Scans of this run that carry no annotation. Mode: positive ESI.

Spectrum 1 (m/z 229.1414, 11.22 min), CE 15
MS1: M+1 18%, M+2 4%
{148.087, 772} {159.090, 863} {163.111, 772} {172.085, 636} {178.109, 817} {212.180, 999} {212.245, 727} {214.145, 863} {229.143, 954}

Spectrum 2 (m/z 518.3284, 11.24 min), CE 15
{202.886, 320} {248.871, 460} {269.913, 619} {282.908, 919} {314.739, 340} {386.785, 480} {444.713, 519} {446.401, 979} {452.156, 999} {455.768, 679} {458.067, 519} {460.265, 519} {497.608, 440} {508.151, 400}

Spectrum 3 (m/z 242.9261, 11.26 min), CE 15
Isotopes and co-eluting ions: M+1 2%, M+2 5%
{104.928, 857} {107.899, 674} {114.153, 674} {123.097, 720} {124.092, 883} {142.126, 697} {161.098, 581} {170.883, 651} {173.920, 581} {174.129, 743} {184.140, 767} {189.857, 534} {203.253, 999} {238.899, 674}

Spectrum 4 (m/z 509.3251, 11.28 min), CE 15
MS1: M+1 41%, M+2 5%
{122.925, 999} {200.862, 762} {223.002, 579} {301.124, 815} {341.361, 526} {379.233, 552} {384.859, 973} {390.087, 500} {395.735, 894} {406.213, 841} {421.792, 946} {469.330, 526} {471.339, 736} {504.902, 657}

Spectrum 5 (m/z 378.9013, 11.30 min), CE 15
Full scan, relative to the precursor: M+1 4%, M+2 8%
{145.023, 432} {172.073, 540} {202.041, 999} {231.163, 729} {237.112, 756} {249.048, 621} {258.062, 378} {301.104, 378} {303.157, 540} {332.834, 567} {333.202, 432} {353.066, 432}

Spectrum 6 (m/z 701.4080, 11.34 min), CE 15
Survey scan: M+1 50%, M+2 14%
{141.943, 37} {281.118, 48} {305.278, 35} {322.675, 34} {335.150, 36} {346.333, 47} {359.269, 37} {403.090, 58} {461.828, 47} {484.078, 40} {506.455, 35} {601.778, 35} {663.255, 38} {701.408, 999}

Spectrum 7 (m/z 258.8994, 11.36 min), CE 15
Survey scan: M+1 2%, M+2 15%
{114.034, 721} {116.052, 571} {151.062, 592} {152.065, 574} {152.980, 351} {159.092, 999} {164.146, 666} {179.125, 647} {185.088, 370} {216.149, 462} {219.158, 370} {220.172, 481} {234.859, 370} {243.156, 500}

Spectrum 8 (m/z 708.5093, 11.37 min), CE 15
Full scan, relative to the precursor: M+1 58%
{255.979, 150} {383.139, 306} {439.203, 462} {440.205, 479} {495.268, 861} {495.282, 271} {496.267, 270} {551.328, 722} {553.333, 295} {607.388, 848} {608.394, 443} {663.451, 999} {664.459, 554} {708.499, 234}

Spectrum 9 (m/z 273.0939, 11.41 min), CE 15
{139.075, 630} {149.115, 391} {156.067, 363} {167.070, 369} {174.131, 429} {181.080, 500} {181.088, 413} {200.117, 630} {201.048, 347} {203.154, 999} {211.121, 565} {216.118, 348} {246.982, 521} {255.124, 434}

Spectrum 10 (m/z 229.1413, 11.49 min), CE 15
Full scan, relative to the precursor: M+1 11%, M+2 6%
{106.065, 326} {114.872, 505} {132.080, 261} {148.082, 407} {154.063, 244} {162.126, 486} {174.128, 440} {189.147, 586} {213.112, 359} {229.141, 999}

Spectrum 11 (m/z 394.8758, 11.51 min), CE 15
{122.926, 999} {134.096, 390} {155.086, 241} {191.027, 241} {212.117, 184} {351.249, 207} {358.147, 253}

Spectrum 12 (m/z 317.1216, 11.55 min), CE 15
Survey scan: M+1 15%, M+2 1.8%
{132.069, 212} {166.085, 168} {186.928, 152} {232.849, 87} {246.189, 168} {248.139, 76} {257.187, 103} {275.064, 114} {282.855, 999} {296.713, 103} {313.956, 168} {317.121, 648}

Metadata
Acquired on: Waters SYNAPT G2-S
